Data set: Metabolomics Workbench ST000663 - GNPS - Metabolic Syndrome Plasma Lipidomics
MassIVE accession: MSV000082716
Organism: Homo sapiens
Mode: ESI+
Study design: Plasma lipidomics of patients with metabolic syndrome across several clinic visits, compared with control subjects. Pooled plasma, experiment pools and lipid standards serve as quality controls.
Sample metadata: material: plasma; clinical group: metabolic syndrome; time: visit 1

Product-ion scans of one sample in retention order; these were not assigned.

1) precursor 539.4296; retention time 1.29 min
strong (>30%): 104.108 337.268 455.190 502.329 509.781
medium (5-30%): 162.952 319.197 371.191 473.199 486.411 499.218 502.262 504.416 520.333

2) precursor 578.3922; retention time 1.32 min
strong (>30%): 520.341
medium (5-30%): 184.074 451.163 502.330 578.392
weak (<5%): 104.108 337.272 395.101 561.256 561.286

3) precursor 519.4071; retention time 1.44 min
strong (>30%): 314.277 460.252 501.395 519.409
medium (5-30%): 146.982 184.073 313.273 403.353 459.186 459.229 459.249 465.375 483.388 496.341

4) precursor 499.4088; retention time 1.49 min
strong (>30%): 184.072 185.077 186.076
medium (5-30%): 59.062 86.098 124.999 187.081 188.973 418.386 446.369 464.382 481.335 481.384
weak (<5%): 123.116

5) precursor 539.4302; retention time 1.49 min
strong (>30%): 503.405 521.419 539.426
medium (5-30%): 343.261 379.279 391.146 391.353 405.382 407.313 467.387 468.395 486.391 504.411 522.421

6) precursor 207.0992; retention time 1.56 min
strong (>30%): 133.066 207.103
medium (5-30%): 79.056 91.056 103.054 105.071 107.086 151.076
weak (<5%): 51.027 57.036 77.039 135.081

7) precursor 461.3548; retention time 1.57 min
strong (>30%): 318.188 444.328 461.354
medium (5-30%): 133.085 135.085 223.155 317.180 317.201 443.352 444.243
weak (<5%): 120.091 121.064 134.092 165.094

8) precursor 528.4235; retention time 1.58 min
strong (>30%): 88.113 387.290 528.428
medium (5-30%): 173.025 184.071 231.157 279.231 339.290 475.373 478.316 493.398 498.780 510.286 510.304

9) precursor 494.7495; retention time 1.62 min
strong (>30%): 229.003 476.365 477.212 477.319
medium (5-30%): 147.022 165.032 183.034 184.073 430.387 476.387 477.237 477.402
weak (<5%): 184.061

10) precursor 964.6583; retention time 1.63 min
strong (>30%): 518.321
medium (5-30%): 459.246 496.339 964.660
weak (<5%): 478.325

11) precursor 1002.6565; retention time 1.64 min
strong (>30%): 1002.657
medium (5-30%): 496.343 534.291 991.675
weak (<5%): 104.108 184.072 478.304 478.327 510.349 518.320 754.997 910.554 991.638 991.741

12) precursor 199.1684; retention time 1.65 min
strong (>30%): 69.071 98.975 111.121 157.973 175.991
medium (5-30%): 55.060 57.938 69.082 111.132 140.005 199.171
weak (<5%): 55.055 57.949

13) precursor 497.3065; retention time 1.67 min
strong (>30%): 184.074 479.333
medium (5-30%): 104.108 105.111 125.000 185.076 314.278 478.328
weak (<5%): 86.098 166.063 258.111 313.275 420.262 495.752

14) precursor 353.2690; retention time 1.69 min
strong (>30%): 293.180 311.188
medium (5-30%): 227.126
weak (<5%): 119.014 133.067 165.091 203.144 293.228 294.182 336.267

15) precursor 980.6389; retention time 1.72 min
strong (>30%): 534.297 980.628
medium (5-30%): 475.219 496.345 518.323 544.333 546.347 560.311
weak (<5%): 104.107 497.340 519.326 532.337 532.576 545.349

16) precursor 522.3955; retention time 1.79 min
strong (>30%): 184.074 504.346
medium (5-30%): 86.098 104.108 125.000 339.290 520.684
weak (<5%): 60.083 166.062 258.110 445.273

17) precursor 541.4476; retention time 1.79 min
strong (>30%): 104.108 184.075 281.248 339.288 488.418 504.342 505.420 506.431 511.793 523.434
medium (5-30%): 457.208 504.272 524.435 541.448

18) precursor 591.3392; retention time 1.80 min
strong (>30%): 591.344
medium (5-30%): 59.064 531.330 555.441
weak (<5%): 457.378 463.354 492.249 560.300

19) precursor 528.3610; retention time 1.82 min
strong (>30%): 469.292 528.363
medium (5-30%): 425.269
weak (<5%): 104.107 131.007 161.020 179.031 289.266 339.287 345.303 371.219 467.791 487.201 498.778

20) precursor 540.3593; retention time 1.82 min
strong (>30%): 184.073 436.172 487.413 499.196 505.428 522.364 522.408 522.421 523.436
medium (5-30%): 104.106 327.204 451.392 469.398 523.407

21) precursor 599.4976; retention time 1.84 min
strong (>30%): 319.194 337.204
medium (5-30%): 59.063
weak (<5%): 318.167 323.287 364.181 526.186 526.290 564.429 564.471 581.362 581.410 582.448 597.557

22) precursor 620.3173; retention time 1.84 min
strong (>30%): 620.325
medium (5-30%): 104.107 184.073 504.279 560.303
weak (<5%): 321.216 441.207 445.198 457.199 475.234 501.233 560.180 560.378 561.239

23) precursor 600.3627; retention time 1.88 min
strong (>30%): 184.072 319.196 320.200 337.203 600.359
medium (5-30%): 262.051 338.208 478.163 565.440 582.370
weak (<5%): 219.168 319.170 547.420 569.852

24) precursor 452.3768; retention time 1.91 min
strong (>30%): 452.375
medium (5-30%): 239.148 389.339 399.324 417.343 435.179 435.356
weak (<5%): 85.030 89.058 133.084 189.162 416.367 417.324 435.250

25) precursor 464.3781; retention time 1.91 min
strong (>30%): 429.337 447.347
medium (5-30%): 153.089 205.160 223.170 299.191 327.261 349.245 393.306 401.343 411.318 411.328 429.085 464.375

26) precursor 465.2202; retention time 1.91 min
strong (>30%): 235.148 331.144
medium (5-30%): 119.086 193.099 197.072 220.123 223.147 225.061 237.164 281.112 313.134 337.223 447.346 465.214

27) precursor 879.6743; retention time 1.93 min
strong (>30%): 319.193 599.429
medium (5-30%): 104.109 337.201 389.272 457.140 510.353 511.346 532.334 548.318 599.252 599.364 599.461 861.450

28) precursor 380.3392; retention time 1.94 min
strong (>30%): 251.045 320.197 363.307
medium (5-30%): 195.123 319.195 338.211
weak (<5%): 73.073 89.060 102.128 153.074 259.969 317.270

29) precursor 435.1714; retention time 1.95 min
strong (>30%): 229.003 435.167
medium (5-30%): 117.010 147.019 165.030 183.041 379.108
weak (<5%): 82.991 83.051 98.983 129.007 135.021 159.019 256.967

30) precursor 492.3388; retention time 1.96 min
strong (>30%): 229.003 436.173
medium (5-30%): 165.029 183.042 230.007 321.030 363.173 377.088 380.111 419.239 433.154 435.171 475.201 475.296

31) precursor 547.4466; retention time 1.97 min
strong (>30%): 323.278 487.309 530.204 547.445
medium (5-30%): 119.085 133.065 399.324 433.331 443.319 461.326 487.196 487.289 512.332 529.429

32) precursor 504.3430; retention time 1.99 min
strong (>30%): 445.271 504.339
medium (5-30%): 161.096 407.331
weak (<5%): 146.983 486.438 487.204

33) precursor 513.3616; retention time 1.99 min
strong (>30%): 457.153 513.365
medium (5-30%): 184.075 185.075 186.078 495.347
weak (<5%): 104.108 105.111 187.079 432.401 434.409 478.398 496.393 511.726

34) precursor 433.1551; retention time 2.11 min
strong (>30%): 377.092 433.156
medium (5-30%): 147.117 215.141 223.053 244.996 271.206 279.117 321.027 335.178
weak (<5%): 147.020 165.028 205.042 243.174

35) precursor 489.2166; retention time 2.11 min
strong (>30%): 321.031 377.091 433.155 489.217
medium (5-30%): 147.020 241.061
weak (<5%): 117.010 129.010 147.116 165.030 175.016 223.052 244.994 335.172

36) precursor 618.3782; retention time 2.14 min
strong (>30%): 618.379
medium (5-30%): 88.113
weak (<5%): 119.086 531.278 616.395

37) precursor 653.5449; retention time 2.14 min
strong (>30%): 597.104 653.543
medium (5-30%): 59.061 122.079 123.093 184.074 477.130 495.072 511.211 593.222 593.370
weak (<5%): 185.082 533.321 597.083

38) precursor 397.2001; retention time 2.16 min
strong (>30%): 119.088 397.203
medium (5-30%): 133.060 149.019 150.027 171.117 216.945 256.960 263.127

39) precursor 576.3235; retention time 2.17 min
strong (>30%): 576.326
medium (5-30%): 88.114 119.087 531.278
weak (<5%): 133.064 199.113 235.150 243.095 263.127 307.122 397.201 411.184 558.468 574.472

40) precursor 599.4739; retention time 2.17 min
strong (>30%): 599.472
medium (5-30%): 219.175 321.264 470.228 531.276 539.337
weak (<5%): 119.087 163.110 179.111 303.253 319.256 397.209 526.296 539.358

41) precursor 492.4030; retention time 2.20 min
strong (>30%): 307.110 363.172 419.231 475.297 475.377
medium (5-30%): 93.074 251.048 251.205 436.182 439.361 457.375
weak (<5%): 295.200 405.293 457.352

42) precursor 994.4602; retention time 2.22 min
strong (>30%): 433.153 489.216 506.241
medium (5-30%): 321.029 377.089 546.358 865.289 921.351 977.440 994.462
weak (<5%): 431.781 487.273 506.281 994.446

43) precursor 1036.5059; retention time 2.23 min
strong (>30%): 531.274 548.299
medium (5-30%): 397.203 1036.511
weak (<5%): 119.087 133.064 263.129 307.116 411.180 489.218 506.245 547.276

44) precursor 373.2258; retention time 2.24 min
strong (>30%): 295.194 313.207 355.224
medium (5-30%): 119.089 313.187 331.220 356.112
weak (<5%): 157.032 261.073 295.220

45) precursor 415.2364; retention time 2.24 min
strong (>30%): 295.195 313.204
medium (5-30%): 331.219 355.214 355.248 373.225
weak (<5%): 98.977 119.085 301.143 303.089

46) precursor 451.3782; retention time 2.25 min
strong (>30%): 295.196 313.203 434.162
medium (5-30%): 59.063 95.089 373.254 451.381
weak (<5%): 59.071 434.139

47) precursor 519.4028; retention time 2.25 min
strong (>30%): 519.402
medium (5-30%): 239.159 405.293 460.253 501.390
weak (<5%): 295.197 303.222 369.284 377.267 389.344 428.755 459.195 459.215 502.389

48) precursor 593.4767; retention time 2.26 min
strong (>30%): 593.474
medium (5-30%): 557.456 558.459 575.462 576.471
weak (<5%): 266.227 279.232 317.194 319.196 403.347 461.371 515.344 533.357 552.444

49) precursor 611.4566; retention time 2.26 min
strong (>30%): 295.194 313.205 551.435 576.472 594.482
medium (5-30%): 279.231 280.236 296.230 355.217 404.361 524.375 558.462 569.446 575.465

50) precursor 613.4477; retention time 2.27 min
strong (>30%): 560.473 578.487 596.495
medium (5-30%): 279.232 280.236 391.356 392.360 406.377 436.349 542.462 553.257 559.468 577.484 595.491

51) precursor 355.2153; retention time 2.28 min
strong (>30%): 295.195 313.204
medium (5-30%): 331.217 355.217
weak (<5%): 98.976 294.251 312.207 314.211

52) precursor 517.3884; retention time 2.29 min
strong (>30%): 517.387
medium (5-30%): 237.155 239.161 301.215 405.129 461.187
weak (<5%): 303.227 321.243 353.191 397.187 415.208 457.194 475.208 499.353

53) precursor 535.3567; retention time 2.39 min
strong (>30%): 487.279 524.369 535.354
medium (5-30%): 104.107 184.072 237.161 341.302 414.950 462.193 490.305 506.359 508.324 526.343
weak (<5%): 493.212

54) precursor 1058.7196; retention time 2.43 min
strong (>30%): 1058.719
medium (5-30%): 524.371 1047.732
weak (<5%): 104.108 487.277 506.365 525.373 526.371 538.376 546.355 562.315 618.479 797.045 966.612

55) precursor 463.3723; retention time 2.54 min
strong (>30%): 403.215 427.354 463.378
medium (5-30%): 165.093 205.116 445.370 446.120
weak (<5%): 207.033 223.072 281.060 303.227 321.204 342.022 421.239

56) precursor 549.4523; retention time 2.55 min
strong (>30%): 119.086 532.278
medium (5-30%): 120.090 133.066 308.124 397.205 398.206 411.179 412.180 531.444 549.445
weak (<5%): 236.151 264.130 307.118

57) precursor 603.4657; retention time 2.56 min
strong (>30%): 321.207 603.471
medium (5-30%): 159.132 247.147 322.270 323.278 339.211 339.226 395.173 437.182 455.205 585.401 585.438
weak (<5%): 543.206

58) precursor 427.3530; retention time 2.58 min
strong (>30%): 59.063 165.091 309.217
medium (5-30%): 69.072 83.090 189.126 191.106 192.986 203.112 219.143 307.237 325.244
weak (<5%): 97.100 125.133

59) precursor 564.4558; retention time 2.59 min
strong (>30%): 511.417 529.425 547.437 564.457
medium (5-30%): 119.087 215.183 237.182 251.202 385.311 475.390 493.408 504.282 546.405 547.297

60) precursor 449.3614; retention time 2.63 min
strong (>30%): 449.357
medium (5-30%): 147.120 223.049 257.039 375.199 403.375 413.346
weak (<5%): 79.054 109.106 141.071 208.878 223.149 313.105 413.321

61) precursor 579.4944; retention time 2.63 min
strong (>30%): 561.493 579.499
medium (5-30%): 184.070 482.377 519.334 525.465 533.482
weak (<5%): 147.111 279.228 543.476 544.387 544.407 561.378 562.487

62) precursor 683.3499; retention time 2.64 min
strong (>30%): 581.246 582.244 638.306
medium (5-30%): 184.069 219.174 337.023 393.087 525.177 526.183 554.300 637.287 642.317 660.316
weak (<5%): 525.207

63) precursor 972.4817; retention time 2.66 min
strong (>30%): 637.305
medium (5-30%): 581.244 654.332 972.482
weak (<5%): 525.180

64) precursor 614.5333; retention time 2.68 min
strong (>30%): 263.237 281.246 299.257 317.269 561.485 579.496 597.508
medium (5-30%): 245.227 279.232 280.235 419.352 543.469 614.530
weak (<5%): 401.338

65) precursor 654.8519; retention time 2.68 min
strong (>30%): 581.242 637.304
medium (5-30%): 337.024 393.087 469.117 525.180 638.312
weak (<5%): 239.047 582.248 635.264

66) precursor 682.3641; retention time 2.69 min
strong (>30%): 682.363
medium (5-30%): 581.244 637.307
weak (<5%): 337.031 393.093 525.179 622.335

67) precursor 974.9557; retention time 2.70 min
strong (>30%): 637.307 638.306 639.311 659.284 974.961
medium (5-30%): 581.246 582.233 584.256 640.311 654.332 655.334 656.342 662.348
weak (<5%): 337.294

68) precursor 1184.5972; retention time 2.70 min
strong (>30%): 531.276 1184.597
medium (5-30%): 397.201 548.303 637.304
weak (<5%): 119.085 263.128 307.117 411.180 654.337

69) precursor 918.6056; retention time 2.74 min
strong (>30%): 637.305
medium (5-30%): 581.243
weak (<5%): 282.279 525.180

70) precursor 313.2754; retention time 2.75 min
strong (>30%): 149.023 313.274
medium (5-30%): 71.089 91.054 205.088
weak (<5%): 57.072 81.071 85.100 95.085 121.033 239.234 253.187 257.248 295.223

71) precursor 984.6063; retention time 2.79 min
strong (>30%): 637.303 654.330
medium (5-30%): 581.250 984.605
weak (<5%): 348.275 393.095 525.184 525.205 531.280 592.488 619.463 886.526 948.622 948.637

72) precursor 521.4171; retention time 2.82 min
strong (>30%): 503.409 521.418
medium (5-30%): 391.358 467.383 468.391 485.401 504.411
weak (<5%): 223.164 239.161 240.166 279.234 280.233 486.396 504.231

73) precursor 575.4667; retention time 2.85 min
strong (>30%): 557.454 575.473
medium (5-30%): 377.086 389.343 433.153 447.350 461.360 515.354 521.437 539.454
weak (<5%): 291.241 303.238 433.316 543.413

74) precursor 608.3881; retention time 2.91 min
strong (>30%): 184.072 608.388
medium (5-30%): 177.121 277.214 279.234 415.354 545.458 548.356 573.442 591.467
weak (<5%): 161.136 223.172 293.217 433.328

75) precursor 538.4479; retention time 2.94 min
strong (>30%): 184.073 482.164 503.411 521.421
medium (5-30%): 104.108 205.159 211.021 223.167 229.028 274.986 391.360 467.382 520.363 538.449

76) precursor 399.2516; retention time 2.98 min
strong (>30%): 256.962 274.975 338.966 356.986 399.248
medium (5-30%): 98.974 180.979 199.073 256.979 279.063 299.159 338.983
weak (<5%): 59.062 149.025

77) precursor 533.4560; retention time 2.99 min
strong (>30%): 119.086 120.088 237.164 238.166 533.456
medium (5-30%): 121.092 133.065 134.069 279.122 280.134 308.120 398.201 399.197 399.208

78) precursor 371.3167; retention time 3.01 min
strong (>30%): 355.069
medium (5-30%): 59.064 88.115 101.063 268.270 285.017 297.791 355.098

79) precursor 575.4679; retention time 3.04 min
strong (>30%): 433.154 575.466
medium (5-30%): 377.088 377.106 403.354 433.339 557.444 557.460
weak (<5%): 161.135 279.121 335.180 461.363 475.372 539.441

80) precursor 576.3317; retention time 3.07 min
strong (>30%): 119.084 531.275
medium (5-30%): 133.064 147.115 397.197 411.179 434.160 558.441 576.330
weak (<5%): 104.063 133.095 263.116 531.308

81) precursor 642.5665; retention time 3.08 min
strong (>30%): 281.247 642.561
medium (5-30%): 119.087 245.230 279.155 309.257 317.265 373.152 437.409 579.489 582.249 593.479 607.531
weak (<5%): 59.062

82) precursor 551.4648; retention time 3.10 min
strong (>30%): 400.215 533.449 534.291 551.459
medium (5-30%): 97.103 119.084 141.051 147.108 401.342 417.357 429.249 431.187 431.394 533.474

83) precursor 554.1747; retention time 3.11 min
strong (>30%): 355.070 371.102
medium (5-30%): 73.052 223.064 225.044 266.996 281.047 281.059 285.005 297.082 299.066 341.023 537.135 554.181

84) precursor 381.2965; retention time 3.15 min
strong (>30%): 381.294
medium (5-30%): 172.942 284.182 292.193 323.223 341.234

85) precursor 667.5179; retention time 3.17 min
strong (>30%): 323.225 607.496 667.514
medium (5-30%): 309.211 327.221 341.237 383.246
weak (<5%): 359.245 383.186 383.273 401.253 607.413 625.509 635.400

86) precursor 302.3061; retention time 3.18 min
strong (>30%): 302.304
medium (5-30%): 221.189 249.186 267.196 285.198 285.214 285.275 285.303
weak (<5%): 81.069 123.117

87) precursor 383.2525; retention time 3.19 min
strong (>30%): 323.225 341.236 383.251
medium (5-30%): 359.244
weak (<5%): 98.972 277.127 309.210 322.196 324.231

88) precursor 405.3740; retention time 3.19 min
strong (>30%): 405.373
medium (5-30%): 147.113 323.224 359.146
weak (<5%): 81.072 149.016

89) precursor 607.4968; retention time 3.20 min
strong (>30%): 323.226 341.235 431.390 607.499
medium (5-30%): 323.249 430.377 487.299
weak (<5%): 165.092 292.197 322.204 547.361 547.397 589.413 590.323

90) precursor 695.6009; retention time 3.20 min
strong (>30%): 351.308
medium (5-30%): 635.449 695.599
weak (<5%): 350.307 355.214 369.319 373.225 580.535

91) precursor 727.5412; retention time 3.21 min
strong (>30%): 667.517
medium (5-30%): 309.210 323.225 327.220 383.248 443.268 607.497 727.537
weak (<5%): 341.236 401.255 461.277 625.508 685.526
